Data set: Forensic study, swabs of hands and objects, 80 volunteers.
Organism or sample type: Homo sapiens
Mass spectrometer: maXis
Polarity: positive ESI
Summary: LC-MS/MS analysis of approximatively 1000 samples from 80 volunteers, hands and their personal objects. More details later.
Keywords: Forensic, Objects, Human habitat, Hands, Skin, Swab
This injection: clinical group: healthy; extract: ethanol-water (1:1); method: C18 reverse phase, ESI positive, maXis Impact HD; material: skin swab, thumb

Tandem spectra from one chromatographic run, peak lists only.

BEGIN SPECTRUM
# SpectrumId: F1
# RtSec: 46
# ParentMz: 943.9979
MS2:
• [943.9919 100]
• [210.9222 38]
• [851.6614 37]
• [266.9236 36]
• [815.7155 34]
• [230.8810 33]
• [291.9563 33]
• [483.0170 33]
• [273.9293 33]
• [288.9619 33]
• [431.3394 33]
• [608.3120 33]
• [144.8849 31]
• [841.4645 30]
• [833.1411 29]
• [144.9807 28]
• [214.9237 27]
• [716.2896 27]
END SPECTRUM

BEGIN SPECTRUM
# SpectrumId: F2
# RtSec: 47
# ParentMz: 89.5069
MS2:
• [79.0168 100]
• [87.0087 40]
• [86.5123 33]
• [79.3561 7]
END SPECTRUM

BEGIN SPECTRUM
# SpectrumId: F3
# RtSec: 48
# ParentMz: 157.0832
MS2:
• [157.0830 100]
• [98.0658 28]
• [112.9923 27]
• [137.0230 26]
• [133.9479 23]
• [138.0262 22]
• [114.1511 22]
• [101.0569 17]
• [115.9999 14]
• [112.0855 6]
END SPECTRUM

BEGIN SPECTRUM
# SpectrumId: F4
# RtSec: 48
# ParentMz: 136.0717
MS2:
• [136.0734 100]
• [126.0508 48]
• [95.0887 35]
• [126.9899 31]
• [118.9364 28]
• [109.0339 8]
END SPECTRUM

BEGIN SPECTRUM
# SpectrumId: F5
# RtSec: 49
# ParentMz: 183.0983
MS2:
• [183.0967 100]
• [159.9664 63]
• [141.9579 61]
• [113.9637 55]
• [177.9808 33]
• [167.0654 33]
• [140.9633 29]
• [179.9754 28]
• [99.0407 28]
• [81.0722 27]
• [160.9633 27]
• [138.0867 26]
• [156.1373 26]
• [123.0744 26]
• [131.9682 26]
• [139.0323 25]
• [84.9587 25]
• [158.8217 25]
END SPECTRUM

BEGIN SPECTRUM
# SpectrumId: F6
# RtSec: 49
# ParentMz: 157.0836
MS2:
• [157.0814 100]
• [126.0240 33]
• [109.0110 28]
• [95.0112 26]
• [97.0683 24]
• [112.0728 24]
• [147.0291 18]
• [155.0366 7]
END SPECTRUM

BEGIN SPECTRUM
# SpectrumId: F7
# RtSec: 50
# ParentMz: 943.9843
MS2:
• [943.9868 100]
• [879.0248 38]
• [391.4687 38]
• [643.5328 32]
• [501.5924 30]
• [930.2961 28]
• [459.7967 24]
• [656.7161 23]
• [546.0605 23]
• [343.9402 22]
• [401.9968 22]
• [442.4568 22]
• [482.0634 22]
• [362.9688 20]
• [541.1523 20]
• [934.6788 19]
• [698.0865 18]
• [941.2967 18]
END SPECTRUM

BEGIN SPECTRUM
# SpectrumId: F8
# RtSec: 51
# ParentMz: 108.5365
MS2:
• [90.9504 100]
• [87.0066 96]
• [100.9390 49]
• [96.0098 19]
END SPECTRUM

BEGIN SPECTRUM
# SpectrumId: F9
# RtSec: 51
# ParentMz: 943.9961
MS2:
• [943.9997 100]
• [891.4221 39]
• [806.8635 32]
• [480.1409 31]
• [772.5655 31]
• [448.9789 31]
• [674.9411 30]
• [607.9329 28]
• [239.1140 27]
• [744.0521 26]
• [809.0049 25]
• [635.5301 24]
• [736.3398 24]
• [644.0326 23]
• [307.8385 23]
• [411.8940 23]
• [446.0143 23]
• [692.0339 22]
END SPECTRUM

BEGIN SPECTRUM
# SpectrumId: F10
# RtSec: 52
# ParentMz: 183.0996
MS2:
• [159.9689 100]
• [183.0983 91]
• [113.9623 57]
• [97.9736 46]
• [141.9567 46]
• [123.1175 30]
• [98.0126 29]
• [125.9883 28]
• [160.9776 27]
• [156.1275 25]
• [125.0586 23]
• [166.0955 22]
• [102.0906 22]
• [141.9894 21]
• [109.0982 21]
• [123.0823 21]
• [161.9787 21]
• [150.0648 20]
END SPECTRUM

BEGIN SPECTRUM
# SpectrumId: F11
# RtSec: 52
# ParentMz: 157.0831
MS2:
• [157.0816 100]
• [112.0852 53]
• [122.9147 35]
• [141.0907 35]
• [115.9955 27]
• [111.0838 26]
• [99.0407 25]
• [110.1159 24]
• [141.1073 24]
• [138.0238 22]
• [98.0697 21]
• [137.0191 20]
• [102.9480 19]
• [138.0495 19]
• [122.0567 6]
END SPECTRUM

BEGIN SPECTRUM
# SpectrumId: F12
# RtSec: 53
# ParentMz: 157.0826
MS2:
• [157.0827 100]
• [138.0538 39]
• [111.0835 38]
• [106.9965 31]
• [138.0258 28]
• [78.0419 28]
• [112.0788 28]
• [110.0196 26]
• [113.0574 22]
• [95.0884 21]
• [137.0327 20]
• [141.0455 20]
• [129.0905 19]
END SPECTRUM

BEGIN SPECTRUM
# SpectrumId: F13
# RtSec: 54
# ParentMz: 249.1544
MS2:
• [136.0719 100]
• [221.1938 67]
• [232.1651 62]
• [239.2362 61]
• [130.0227 59]
• [84.0448 54]
• [216.1204 51]
• [206.0358 50]
• [221.0206 49]
• [109.0647 46]
• [166.9930 43]
• [137.0839 42]
• [203.0733 34]
• [209.0773 34]
• [179.0134 31]
• [204.1597 31]
• [154.0822 30]
• [231.1304 30]
END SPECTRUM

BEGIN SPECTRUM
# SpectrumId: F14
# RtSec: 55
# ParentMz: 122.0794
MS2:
• [122.0812 100]
• [84.9550 87]
• [79.0148 83]
• [111.0368 68]
• [97.0297 58]
• [87.9509 52]
• [88.0220 47]
• [102.0341 44]
• [100.0360 41]
• [104.0723 21]
• [108.8551 17]
• [92.0085 15]
• [99.8572 5]
END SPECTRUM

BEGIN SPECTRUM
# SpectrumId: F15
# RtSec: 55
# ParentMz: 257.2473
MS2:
• [257.2512 100]
• [113.1378 55]
• [191.1767 54]
• [188.0235 49]
• [150.1254 48]
• [249.0636 47]
• [89.0580 44]
• [247.0254 44]
• [216.0533 43]
• [195.0941 41]
• [214.9268 41]
• [99.1196 38]
• [177.1089 37]
• [197.9420 37]
• [189.0224 36]
• [163.1315 35]
• [158.0706 34]
• [234.0622 34]
END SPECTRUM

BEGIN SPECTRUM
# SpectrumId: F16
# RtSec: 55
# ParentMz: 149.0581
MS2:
• [113.0575 100]
• [132.0091 54]
• [104.0115 40]
• [126.0416 39]
• [131.9680 37]
• [123.0247 36]
• [105.0296 26]
• [126.0617 10]
END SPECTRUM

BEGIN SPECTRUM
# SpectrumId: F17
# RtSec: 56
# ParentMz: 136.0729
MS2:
• [136.0727 100]
• [117.0921 19]
• [116.9996 14]
• [126.0395 14]
• [127.0413 11]
• [91.0501 11]
• [115.9676 11]
• [119.0338 10]
• [124.8417 5]
END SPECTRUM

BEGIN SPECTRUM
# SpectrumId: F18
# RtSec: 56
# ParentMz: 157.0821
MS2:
• [157.0834 100]
• [137.0185 28]
• [96.9899 27]
• [148.0430 26]
• [153.9468 24]
• [121.1031 23]
• [114.0893 18]
• [138.0891 18]
• [99.0782 10]
• [131.0836 8]
END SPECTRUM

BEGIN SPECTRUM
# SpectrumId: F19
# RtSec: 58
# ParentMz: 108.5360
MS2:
• [98.9930 100]
• [105.0154 92]
• [81.9586 70]
• [87.0027 52]
END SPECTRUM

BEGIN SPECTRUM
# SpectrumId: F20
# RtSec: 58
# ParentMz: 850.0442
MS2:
• [807.9944 100]
• [808.9753 49]
• [850.0514 46]
• [675.9614 36]
• [360.9637 35]
• [676.0068 34]
• [225.9288 33]
• [368.9843 32]
• [390.9411 32]
• [688.8667 32]
• [687.5108 30]
• [543.0026 30]
• [355.9955 29]
• [507.1587 27]
• [523.9762 27]
• [227.9202 26]
• [808.1267 25]
• [194.0045 24]
END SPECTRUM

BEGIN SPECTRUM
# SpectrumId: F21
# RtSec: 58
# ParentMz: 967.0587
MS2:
• [922.0118 100]
• [923.0012 77]
• [790.0179 30]
• [224.0533 28]
• [433.2136 27]
• [631.4307 26]
• [791.6148 25]
• [538.4402 24]
• [413.9207 23]
• [455.9335 23]
• [573.5820 22]
• [922.2357 20]
• [348.9754 19]
• [336.9742 18]
• [433.9587 18]
• [409.9707 18]
• [249.0574 17]
• [412.9304 17]
END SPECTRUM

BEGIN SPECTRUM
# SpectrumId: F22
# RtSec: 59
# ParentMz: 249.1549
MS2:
• [136.0704 100]
• [135.9576 33]
• [180.0231 24]
• [152.9568 23]
• [138.0820 22]
• [114.0914 21]
• [113.1294 21]
• [239.0889 16]
• [138.0260 10]
• [137.0748 9]
• [220.8365 6]
• [244.9740 6]
END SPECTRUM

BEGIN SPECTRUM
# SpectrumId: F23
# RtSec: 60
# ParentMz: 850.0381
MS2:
• [808.0120 100]
• [808.9880 39]
• [523.9672 34]
• [803.7589 30]
• [287.9678 28]
• [338.9733 27]
• [780.7239 27]
• [653.0777 26]
• [564.5720 26]
• [456.0567 25]
• [180.1084 24]
• [227.9142 24]
• [246.9194 23]
• [379.9474 22]
• [543.9495 21]
• [630.9814 21]
• [685.0113 21]
• [746.9053 21]
END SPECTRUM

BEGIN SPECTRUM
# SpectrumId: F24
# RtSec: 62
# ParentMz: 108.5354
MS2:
• [87.0046 100]
• [98.5110 81]
• [106.5098 38]
• [88.6776 24]
END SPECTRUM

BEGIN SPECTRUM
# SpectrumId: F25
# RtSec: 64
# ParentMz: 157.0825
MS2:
• [157.0817 100]
• [98.0166 23]
• [97.9910 20]
• [125.0063 17]
• [139.0253 16]
• [90.0175 16]
• [95.9727 15]
• [137.0226 13]
• [127.9393 11]
• [131.0246 10]
• [139.9597 3]
END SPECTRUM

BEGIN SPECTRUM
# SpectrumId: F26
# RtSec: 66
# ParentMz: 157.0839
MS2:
• [157.0835 100]
• [133.0506 31]
• [90.0193 28]
• [116.9760 26]
• [110.0366 25]
• [106.9926 25]
• [134.9675 23]
• [114.0894 22]
• [139.0768 21]
• [110.0616 19]
• [98.9734 18]
• [97.9930 18]
END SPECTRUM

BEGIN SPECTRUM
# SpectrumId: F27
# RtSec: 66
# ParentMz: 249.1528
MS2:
• [136.0716 100]
• [154.0789 54]
• [208.0156 53]
• [112.1170 51]
• [102.0504 48]
• [226.9492 48]
• [225.0277 46]
• [161.0591 42]
• [221.0406 41]
• [104.0481 38]
• [174.1010 37]
• [225.0068 34]
• [219.9809 30]
• [231.0705 29]
• [209.0318 28]
• [136.8376 26]
• [84.1198 25]
• [137.0749 24]
END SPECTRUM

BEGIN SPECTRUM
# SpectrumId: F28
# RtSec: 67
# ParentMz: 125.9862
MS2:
• [84.9606 100]
• [110.9749 80]
• [97.0076 64]
• [99.0822 63]
• [88.9493 27]
END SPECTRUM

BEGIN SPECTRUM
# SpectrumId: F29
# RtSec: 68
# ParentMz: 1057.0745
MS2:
• [943.9849 100]
• [711.0665 57]
• [510.8459 54]
• [884.0648 54]
• [132.1076 52]
• [763.8262 50]
• [833.4879 50]
• [137.0563 49]
• [114.1021 48]
• [136.0679 48]
• [622.4424 46]
• [367.1009 45]
• [837.0327 45]
• [924.0126 45]
• [339.9736 43]
• [691.4945 42]
• [710.8915 42]
• [745.0330 42]
END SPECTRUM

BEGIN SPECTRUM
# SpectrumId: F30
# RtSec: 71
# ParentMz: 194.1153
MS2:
• [136.0724 100]
• [194.1144 59]
• [93.9272 50]
• [175.0911 50]
• [176.9822 45]
• [173.0585 43]
• [151.0354 39]
• [150.0111 39]
• [173.0872 37]
• [134.9374 34]
• [151.1112 33]
• [169.9709 33]
• [135.0990 31]
• [108.9714 28]
• [97.9870 24]
• [181.0542 20]
• [153.0527 17]
• [135.0413 13]
END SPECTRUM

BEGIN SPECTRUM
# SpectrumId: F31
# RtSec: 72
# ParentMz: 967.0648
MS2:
• [922.0143 100]
• [923.0023 34]
• [177.0537 32]
• [506.9847 32]
• [301.9131 31]
• [247.9359 29]
• [133.0895 27]
• [566.9651 27]
• [702.5418 26]
• [925.0884 26]
• [558.9940 25]
• [341.9337 25]
• [122.0764 24]
• [398.3301 23]
• [858.4415 23]
• [924.0427 21]
• [563.9587 21]
• [801.4619 21]
END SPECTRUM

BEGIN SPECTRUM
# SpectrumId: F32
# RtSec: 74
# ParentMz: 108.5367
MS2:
• [86.0044 100]
• [96.0116 89]
• [87.0028 79]
END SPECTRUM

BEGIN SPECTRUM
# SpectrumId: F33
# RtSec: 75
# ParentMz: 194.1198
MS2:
• [136.0750 100]
• [182.0802 59]
• [82.0254 57]
• [135.0738 45]
• [171.0691 43]
• [86.8972 40]
• [191.0260 39]
• [183.0633 36]
• [135.0368 24]
• [170.9781 21]
END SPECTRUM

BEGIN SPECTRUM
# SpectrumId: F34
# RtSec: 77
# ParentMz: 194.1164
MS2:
• [136.0734 100]
• [116.9653 68]
• [95.0848 60]
• [174.1141 56]
• [109.8532 55]
• [194.1174 53]
• [128.9847 49]
• [172.9671 43]
END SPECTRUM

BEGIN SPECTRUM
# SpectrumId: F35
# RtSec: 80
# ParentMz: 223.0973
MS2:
• [223.0954 100]
• [189.1732 62]
• [139.0416 54]
• [207.0620 54]
• [141.9610 50]
• [100.0820 47]
• [158.1059 47]
• [195.9589 46]
• [102.0022 45]
• [166.0827 43]
• [215.0147 42]
• [207.1021 39]
• [133.0827 37]
• [134.9444 33]
• [200.9689 31]
• [97.9713 26]
• [130.8335 26]
• [166.1006 13]
END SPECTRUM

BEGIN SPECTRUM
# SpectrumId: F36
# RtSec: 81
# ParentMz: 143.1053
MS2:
• [84.9596 100]
• [143.1079 86]
• [125.0963 76]
• [122.0258 62]
• [83.0982 59]
• [107.0873 49]
• [85.0643 43]
• [125.1217 42]
• [97.1039 40]
• [133.0482 38]
• [100.9309 37]
• [124.0788 31]
• [125.9837 21]
END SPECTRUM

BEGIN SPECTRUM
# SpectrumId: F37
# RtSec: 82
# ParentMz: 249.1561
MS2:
• [136.0702 100]
• [221.0641 26]
• [123.0777 24]
• [233.0690 23]
• [154.0792 21]
• [164.0318 20]
• [233.1509 20]
• [220.0426 19]
• [233.1874 18]
• [137.0782 17]
• [153.1241 17]
• [114.0893 17]
• [207.9667 15]
• [223.0191 14]
• [237.2054 9]
• [231.1640 4]
END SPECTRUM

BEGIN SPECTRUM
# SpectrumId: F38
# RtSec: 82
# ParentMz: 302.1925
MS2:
• [245.0709 100]
• [302.1930 61]
• [137.0027 53]
• [201.0476 53]
• [221.0641 53]
• [203.0142 49]
• [243.0365 48]
• [172.0688 46]
• [154.9968 39]
• [285.0808 37]
• [137.0621 36]
• [183.0766 36]
• [199.0626 36]
• [181.0889 35]
• [266.1178 34]
• [217.0657 32]
• [236.9820 32]
• [116.0725 31]
END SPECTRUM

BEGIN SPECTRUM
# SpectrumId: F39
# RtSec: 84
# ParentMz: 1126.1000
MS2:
• [205.0954 100]
• [188.0668 96]
• [922.0125 56]
• [223.0936 34]
• [206.0997 32]
• [677.9392 32]
• [797.3874 31]
• [1068.5841 29]
• [115.0490 29]
• [610.5525 29]
• [422.9485 28]
• [624.5721 26]
• [934.9643 26]
• [325.1011 22]
• [944.9495 22]
• [922.9924 21]
• [267.1471 21]
• [203.0569 20]
END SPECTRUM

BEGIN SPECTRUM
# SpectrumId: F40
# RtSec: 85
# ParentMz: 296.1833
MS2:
• [183.1038 100]
• [273.1096 79]
• [219.1356 75]
• [185.0780 71]
• [141.1592 68]
• [245.1455 61]
• [270.0322 61]
• [186.0013 59]
• [225.0963 55]
• [127.1467 54]
• [257.2627 53]
• [149.0535 51]
• [184.0895 47]
• [239.2306 47]
• [218.8914 46]
• [263.1366 45]
• [196.1259 44]
• [219.9927 44]
END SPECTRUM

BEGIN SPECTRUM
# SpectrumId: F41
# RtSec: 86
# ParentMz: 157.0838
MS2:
• [157.0845 100]
• [147.0194 29]
• [97.0644 26]
• [136.0505 24]
• [137.0228 24]
• [134.0661 22]
• [139.1073 19]
• [141.0979 17]
• [138.0192 16]
• [112.0833 8]
• [139.9667 6]
END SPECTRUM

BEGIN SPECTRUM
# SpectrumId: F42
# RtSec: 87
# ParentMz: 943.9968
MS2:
• [943.9945 100]
• [795.0717 32]
• [376.2299 26]
• [482.1250 25]
• [460.8633 25]
• [485.3647 24]
• [715.9686 24]
• [772.9966 23]
• [453.5524 22]
• [545.9356 22]
• [921.9847 22]
• [723.0284 19]
• [794.6569 17]
• [407.0509 17]
• [769.0280 17]
• [784.3348 17]
• [926.7170 17]
• [607.7664 16]
END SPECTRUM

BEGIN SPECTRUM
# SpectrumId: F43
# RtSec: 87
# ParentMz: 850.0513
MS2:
• [850.0455 100]
• [807.9979 85]
• [809.0088 53]
• [616.0817 37]
• [286.1161 37]
• [808.0518 37]
• [641.2913 35]
• [585.5956 33]
• [687.3563 33]
• [563.9696 32]
• [808.9673 32]
• [675.9895 29]
• [548.1906 28]
• [676.9813 27]
• [386.8613 26]
• [543.9773 26]
• [140.0680 24]
• [439.9852 24]
END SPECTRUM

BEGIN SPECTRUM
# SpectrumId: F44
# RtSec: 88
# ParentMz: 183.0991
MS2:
• [183.0993 100]
• [159.9671 37]
• [141.9607 26]
• [97.9661 16]
• [169.0731 12]
• [165.0981 11]
• [123.0758 11]
• [156.1451 11]
• [178.0048 10]
• [159.9914 9]
• [181.1375 9]
• [98.9656 9]
• [113.9707 9]
• [131.9753 9]
• [165.0572 9]
• [178.9822 9]
• [162.0013 9]
• [101.0569 9]
END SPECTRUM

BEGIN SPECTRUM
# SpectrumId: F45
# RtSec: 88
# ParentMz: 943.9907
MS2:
• [943.9906 100]
• [479.2007 39]
• [410.0162 38]
• [184.1032 37]
• [729.5375 36]
• [941.0964 36]
• [323.0974 34]
• [383.1169 33]
• [653.7095 27]
• [766.8521 25]
• [282.0887 24]
• [539.1938 23]
• [796.5017 22]
• [864.9552 22]
• [721.1002 22]
• [938.9632 21]
• [789.8674 20]
• [881.9869 18]
END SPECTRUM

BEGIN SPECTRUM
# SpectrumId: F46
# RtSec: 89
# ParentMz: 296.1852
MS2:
• [183.0990 100]
• [261.0579 62]
• [80.9273 36]
• [182.0724 35]
• [220.0082 32]
• [167.1452 32]
• [183.9953 31]
• [211.9884 31]
• [119.0796 30]
• [269.0646 30]
• [185.0829 29]
• [185.0052 28]
• [257.2498 27]
• [112.0645 26]
• [232.0267 26]
• [122.8488 26]
• [239.2279 25]
• [253.9984 25]
END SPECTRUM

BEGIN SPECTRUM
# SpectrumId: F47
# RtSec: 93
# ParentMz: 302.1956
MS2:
• [137.0592 100]
• [239.8828 75]
• [302.1923 69]
• [102.0912 57]
• [152.0682 57]
• [192.9846 55]
• [269.0217 55]
• [104.1029 49]
• [185.1644 47]
• [224.1577 46]
• [172.0532 45]
• [256.9911 44]
• [117.0900 41]
• [103.0912 39]
• [199.0543 39]
• [257.0166 38]
• [245.0583 35]
• [107.0656 35]
END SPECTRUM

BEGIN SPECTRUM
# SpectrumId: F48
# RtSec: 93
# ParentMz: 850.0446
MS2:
• [808.0082 100]
• [675.9874 40]
• [336.1067 40]
• [114.1021 34]
• [431.9366 32]
• [211.0167 30]
• [524.0450 30]
• [691.0292 28]
• [523.9586 26]
• [637.5052 26]
• [646.8852 26]
• [273.7768 25]
• [541.9753 25]
• [808.1164 24]
• [130.0683 23]
• [175.9893 23]
• [479.9922 23]
• [582.9663 22]
END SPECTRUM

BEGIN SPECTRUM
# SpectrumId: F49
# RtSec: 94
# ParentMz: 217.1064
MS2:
• [217.1104 100]
• [146.1264 74]
• [189.0636 56]
• [207.0532 56]
• [186.9376 55]
• [137.0236 51]
• [177.9885 51]
• [104.0744 50]
• [150.0208 47]
• [184.1163 47]
• [175.1384 44]
• [134.0107 42]
• [117.0662 40]
• [188.0579 38]
• [194.9360 35]
• [153.0921 34]
• [155.1403 33]
• [192.9842 32]
END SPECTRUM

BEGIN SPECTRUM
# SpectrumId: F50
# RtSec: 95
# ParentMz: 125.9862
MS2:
• [84.9609 100]
• [124.0498 99]
• [109.0628 42]
• [85.0667 40]
• [79.0515 35]
• [107.0789 35]
END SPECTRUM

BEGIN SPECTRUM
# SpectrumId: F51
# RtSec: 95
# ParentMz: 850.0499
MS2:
• [807.9966 100]
• [431.9487 91]
• [210.8866 69]
• [227.9203 61]
• [183.0927 56]
• [432.0230 54]
• [602.9572 51]
• [642.9371 50]
• [675.0792 48]
• [850.0444 46]
• [228.9148 43]
• [623.0323 43]
• [313.0074 42]
• [324.1409 42]
• [458.5182 42]
• [655.9717 42]
• [435.6999 38]
• [291.9351 37]
END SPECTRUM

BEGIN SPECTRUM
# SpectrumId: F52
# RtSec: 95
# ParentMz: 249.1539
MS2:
• [136.0713 100]
• [137.0818 24]
• [228.1125 14]
• [225.1438 12]
• [247.1008 12]
• [172.0662 12]
• [232.0171 10]
• [127.0592 10]
• [132.9313 10]
• [243.8833 9]
• [155.0835 9]
• [242.1139 9]
• [244.9676 9]
• [107.0563 8]
• [222.0732 8]
• [209.0690 8]
• [197.0874 8]
• [225.9469 7]
END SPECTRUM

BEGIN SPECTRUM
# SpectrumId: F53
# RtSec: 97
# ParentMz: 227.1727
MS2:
• [114.0904 100]
• [115.0917 43]
• [186.0474 28]
• [115.0363 27]
• [183.1113 23]
• [205.0417 22]
• [144.0983 21]
• [206.0735 21]
• [137.0098 19]
• [164.7941 19]
• [175.1123 19]
• [209.1583 19]
• [167.0988 18]
• [125.0551 17]
• [186.9569 17]
• [121.0660 16]
• [136.0737 12]
• [113.0303 9]
END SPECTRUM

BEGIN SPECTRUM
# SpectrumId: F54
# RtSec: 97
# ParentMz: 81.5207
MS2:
• [75.0113 100]
• [79.0128 80]
END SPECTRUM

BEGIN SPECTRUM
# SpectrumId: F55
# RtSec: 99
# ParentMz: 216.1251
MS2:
• [111.0482 100]
• [155.0474 82]
• [194.0453 79]
• [172.1211 77]
• [137.0214 71]
• [204.0211 66]
• [137.0005 64]
• [181.0811 61]
• [180.1247 60]
• [115.0426 58]
• [142.0629 56]
• [199.0488 54]
• [171.2069 53]
• [187.0901 53]
• [92.1078 49]
• [151.0136 49]
• [191.0205 49]
• [200.9943 47]
END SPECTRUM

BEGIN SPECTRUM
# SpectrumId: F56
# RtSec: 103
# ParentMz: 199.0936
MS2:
• [159.9659 100]
• [123.0491 79]
• [174.9807 66]
• [137.0655 64]
• [140.0677 59]
• [97.0663 54]
• [105.9301 54]
• [141.0954 54]
• [118.0296 50]
• [156.9768 49]
• [135.1129 37]
• [188.8096 34]
• [182.0935 29]
• [188.8751 25]
• [181.0836 14]
END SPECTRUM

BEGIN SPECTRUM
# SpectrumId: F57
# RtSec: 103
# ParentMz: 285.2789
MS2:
• [285.2805 100]
• [123.0800 73]
• [264.0659 73]
• [137.0283 65]
• [83.0819 64]
• [225.1080 63]
• [257.0866 59]
• [263.0622 58]
• [165.1207 56]
• [275.0181 54]
• [229.1976 51]
• [257.0006 50]
• [206.9646 49]
• [259.0922 48]
• [240.2307 46]
• [171.1105 43]
• [234.0625 43]
• [181.0649 42]
END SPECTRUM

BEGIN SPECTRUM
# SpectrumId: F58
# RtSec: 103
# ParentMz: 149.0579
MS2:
• [132.0006 100]
• [111.0627 64]
• [121.0966 50]
• [149.0618 42]
• [130.9653 32]
• [115.9976 26]
END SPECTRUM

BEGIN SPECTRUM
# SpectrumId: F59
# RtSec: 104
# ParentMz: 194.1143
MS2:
• [136.0750 100]
• [194.1120 56]
• [135.0437 43]
• [128.0336 40]
• [127.0324 38]
• [173.0507 36]
• [109.0670 35]
• [186.0527 34]
• [153.0528 31]
• [153.9493 31]
• [133.0849 29]
• [137.9537 27]
• [152.9520 27]
• [138.1686 15]
• [136.1339 7]
END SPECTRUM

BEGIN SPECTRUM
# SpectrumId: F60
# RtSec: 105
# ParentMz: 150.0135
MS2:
• [150.0137 100]
• [128.0224 59]
• [112.0054 55]
• [127.0458 51]
• [132.0028 48]
• [88.0107 45]
• [123.0800 31]
• [134.9213 22]
END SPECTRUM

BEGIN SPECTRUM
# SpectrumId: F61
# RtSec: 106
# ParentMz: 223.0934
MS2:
• [223.0920 100]
• [135.0831 74]
• [197.0430 59]
• [147.1135 55]
• [185.9879 55]
• [204.8768 54]
• [202.0469 53]
• [149.0900 46]
• [165.0239 44]
• [188.1275 44]
• [165.0928 41]
• [167.0243 40]
• [207.1336 40]
• [221.0851 40]
• [99.0427 37]
• [217.8663 36]
• [182.9841 35]
• [123.0867 29]
END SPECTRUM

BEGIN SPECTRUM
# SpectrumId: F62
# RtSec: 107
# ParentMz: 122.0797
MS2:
• [91.0260 100]
• [100.0372 88]
• [102.0344 88]
• [88.0406 86]
• [110.0325 79]
• [79.0146 78]
• [97.0351 68]
• [88.0247 64]
• [122.0799 62]
• [111.0357 54]
• [104.0665 47]
• [82.8828 41]
• [91.9382 39]
• [110.8514 7]
END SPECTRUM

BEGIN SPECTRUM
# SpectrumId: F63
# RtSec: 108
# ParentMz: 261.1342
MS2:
• [132.1014 100]
• [182.0960 96]
• [143.9967 90]
• [209.1264 88]
• [203.0650 85]
• [174.9648 82]
• [131.8607 81]
• [203.0254 81]
• [224.1604 79]
• [97.0956 78]
• [205.0044 73]
• [211.0251 73]
• [243.1014 73]
• [181.1182 70]
• [200.1915 70]
• [216.1264 70]
• [198.1072 67]
• [233.0476 67]
END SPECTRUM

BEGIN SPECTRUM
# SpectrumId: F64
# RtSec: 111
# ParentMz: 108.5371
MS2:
• [105.0157 100]
• [95.0132 74]
• [87.0067 71]
• [97.9930 71]
END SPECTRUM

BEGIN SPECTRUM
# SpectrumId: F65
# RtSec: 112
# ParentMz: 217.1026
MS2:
• [199.0964 100]
• [217.1017 59]
• [97.0624 38]
• [95.0480 37]
• [172.0167 37]
• [199.1244 35]
• [105.0296 35]
• [197.9928 35]
• [144.0805 34]
• [144.9993 34]
• [139.1096 31]
• [181.0864 31]
• [180.1460 30]
• [185.9552 30]
• [188.9545 30]
• [111.0838 29]
• [161.0389 29]
• [115.0917 28]
END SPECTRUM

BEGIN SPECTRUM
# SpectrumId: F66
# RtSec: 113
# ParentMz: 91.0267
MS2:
• [88.0226 100]
• [79.0176 27]
END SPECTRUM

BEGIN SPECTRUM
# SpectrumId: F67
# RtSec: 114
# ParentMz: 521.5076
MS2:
• [498.4875 100]
• [263.0236 85]
• [250.9089 66]
• [236.9882 57]
• [377.0974 57]
• [294.8908 56]
• [335.2544 53]
• [498.4494 52]
• [507.4914 52]
• [465.1057 50]
• [453.9582 50]
• [324.9544 46]
• [228.9029 45]
• [476.2453 45]
• [127.0391 43]
• [342.1322 43]
• [498.9866 43]
• [304.9742 42]
END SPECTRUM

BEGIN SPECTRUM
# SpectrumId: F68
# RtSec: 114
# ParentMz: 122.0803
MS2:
• [111.0400 100]
• [79.0198 93]
• [86.9639 62]
• [91.0293 59]
• [104.0684 53]
• [104.0055 49]
END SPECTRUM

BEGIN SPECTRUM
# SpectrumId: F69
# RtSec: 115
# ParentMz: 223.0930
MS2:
• [223.0898 100]
• [193.0534 80]
• [198.1382 41]
• [155.9363 40]
• [207.0848 33]
• [218.9943 28]
• [216.9604 23]
• [163.0202 22]
• [181.0837 22]
• [157.8086 18]
• [160.9859 17]
• [219.2474 15]
• [173.7863 12]
• [85.1035 12]
END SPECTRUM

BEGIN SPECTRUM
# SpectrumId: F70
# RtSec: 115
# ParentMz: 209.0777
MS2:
• [209.0812 100]
• [149.0542 70]
• [189.0829 60]
• [158.1134 59]
• [191.1496 58]
• [173.1370 52]
• [167.0653 51]
• [188.1192 50]
• [174.0485 45]
• [105.0339 42]
• [185.9823 41]
• [191.0754 41]
• [192.1017 39]
• [84.9642 38]
• [109.0981 35]
• [185.0320 34]
• [141.8899 32]
• [157.1027 32]
END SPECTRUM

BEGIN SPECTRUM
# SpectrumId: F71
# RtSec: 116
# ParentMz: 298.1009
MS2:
• [279.1302 100]
• [257.2453 95]
• [131.0768 65]
• [211.0571 63]
• [247.1634 60]
• [240.2463 59]
• [204.0693 56]
• [135.1153 55]
• [137.0284 54]
• [181.0757 54]
• [243.0832 54]
• [281.1373 54]
• [131.0996 51]
• [133.0827 49]
• [177.0167 49]
• [275.2571 49]
• [257.0740 48]
• [255.0827 47]
END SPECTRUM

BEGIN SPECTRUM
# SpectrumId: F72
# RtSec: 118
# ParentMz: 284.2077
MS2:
• [145.0185 100]
• [265.2563 96]
• [229.1889 94]
• [95.0848 91]
• [249.1113 86]
• [239.1600 84]
• [198.0684 81]
• [240.1479 81]
• [247.1354 80]
• [144.0101 79]
• [191.1772 79]
• [106.0674 72]
• [266.0631 71]
• [103.0752 68]
• [241.9472 68]
• [119.0839 66]
• [225.1113 66]
• [183.1414 61]
END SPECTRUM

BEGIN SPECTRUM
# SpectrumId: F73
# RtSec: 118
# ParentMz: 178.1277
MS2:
• [178.1307 100]
• [166.0623 50]
• [162.0142 46]
• [154.9921 41]
• [164.0498 40]
• [150.0147 36]
• [116.0063 35]
• [105.0564 33]
• [125.0607 28]
• [131.9980 27]
• [136.0737 27]
• [168.0690 16]
END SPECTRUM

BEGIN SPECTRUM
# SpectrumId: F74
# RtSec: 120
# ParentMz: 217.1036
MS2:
• [205.0560 100]
• [217.1010 80]
• [194.1405 69]
• [196.9509 65]
• [167.0628 61]
• [95.0499 60]
• [168.0741 59]
• [204.0580 54]
• [195.0528 51]
• [147.0676 49]
• [183.1045 49]
• [125.0996 44]
• [189.0010 43]
• [193.0038 42]
• [201.1183 41]
• [99.0407 39]
• [173.0822 37]
• [93.0719 32]
END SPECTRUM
